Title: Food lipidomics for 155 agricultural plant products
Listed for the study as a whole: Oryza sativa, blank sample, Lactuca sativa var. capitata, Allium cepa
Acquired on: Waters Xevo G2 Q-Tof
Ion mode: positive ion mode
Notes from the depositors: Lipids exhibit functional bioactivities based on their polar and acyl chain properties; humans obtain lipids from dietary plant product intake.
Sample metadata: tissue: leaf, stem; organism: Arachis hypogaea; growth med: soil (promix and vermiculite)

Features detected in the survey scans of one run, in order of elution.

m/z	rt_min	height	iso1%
937.882	11.36	9.4e2	-
690.498	11.36	6.0e2	-
301.216	11.37	5.5e2	-
872.578	11.37	4.8e2	-
151.121	11.37	4.5e2	-
688.491	11.37	3.8e2	-
114.092	11.37	3.7e2	-
199.171	11.37	3.4e2	-
1016.976	11.38	4.3e2	-
942.886	11.38	8.8e2	-
813.650	11.38	6.9e2	-
125.107	11.38	6.2e2	-
916.872	11.38	3.5e2	-
190.961	11.39	6.5e2	-
190.955	11.39	1.3e3	-
871.571	11.39	8.7e2	-
893.534	11.39	4.6e2	-
543.496	11.39	3.3e2	-
917.898	11.39	3.3e2	-
149.929	11.40	1.2e3	-
171.149	11.40	4.5e2	-
195.124	11.40	4.7e2	-
919.831	11.40	4.3e2	-
842.877	11.40	3.7e2	-
841.848	11.41	1.9e3	-
758.575	11.41	9.7e2	-
167.030	11.41	6.6e2	-
139.123	11.41	4.7e2	-
712.498	11.41	4.5e2	-
427.394	11.41	3.8e2	-
813.666	11.42	4.5e2	-
190.949	11.42	4.0e2	-
882.914	11.42	3.2e2	-
358.373	11.43	3.8e2	-
392.282	11.43	4.7e2	-
241.202	11.43	3.4e2	-
690.511	11.44	8.0e2	-
207.159	11.44	5.4e2	-
882.875	11.44	3.5e2	-
1017.975	11.44	7.4e2	-
183.149	11.44	6.9e2	-
893.530	11.44	5.0e2	83
543.489	11.44	3.6e2	-
125.103	11.44	3.2e2	-
188.957	11.45	9.7e2	-
1092.889	11.45	3.9e2	-
714.522	11.45	3.4e2	-
483.495	11.45	5.0e2	-
842.843	11.45	4.1e2	-
338.343	11.46	4.9e2	-
392.296	11.46	4.7e2	-
842.862	11.46	7.5e2	-
167.033	11.46	5.4e2	-
715.508	11.46	4.2e2	-
188.203	11.46	3.4e2	-
391.282	11.47	1.7e3	-
190.959	11.47	1.0e3	-
1017.961	11.47	4.9e2	-
978.941	11.47	4.3e2	-
199.172	11.47	4.0e2	-
500.521	11.47	3.4e2	-
171.143	11.48	8.9e2	-
195.123	11.48	4.3e2	-
813.663	11.48	5.1e2	-
129.101	11.48	9.0e2	-
982.917	11.48	4.9e2	-
217.107	11.48	4.4e2	-
156.137	11.48	4.0e2	-
871.581	11.49	8.1e2	-
893.540	11.49	4.6e2	70
301.222	11.49	3.6e2	-
170.130	11.50	1.8e3	-
149.929	11.50	1.2e3	-
147.935	11.50	9.2e2	-
890.884	11.50	5.7e2	-
1016.946	11.50	5.1e2	-
983.939	11.51	5.3e2	-
716.531	11.51	3.7e2	-
1093.891	11.51	3.5e2	-
171.148	11.51	6.8e2	-
841.829	11.51	5.2e2	-
575.517	11.51	3.8e2	-
690.485	11.52	6.3e2	-
183.148	11.52	6.2e2	-
982.933	11.52	6.7e2	-
128.107	11.52	5.4e2	-
338.339	11.52	4.6e2	-
758.585	11.52	3.9e2	-
129.105	11.52	5.3e2	-
155.117	11.52	4.6e2	-
392.281	11.52	3.9e2	-
842.849	11.53	5.2e2	-
279.159	11.53	4.9e2	-
427.378	11.53	7.9e2	-
690.505	11.53	7.1e2	-
814.654	11.53	4.3e2	-
391.267	11.54	5.4e2	-
872.574	11.54	5.2e2	-
151.121	11.54	3.9e2	-
129.099	11.54	7.0e2	-
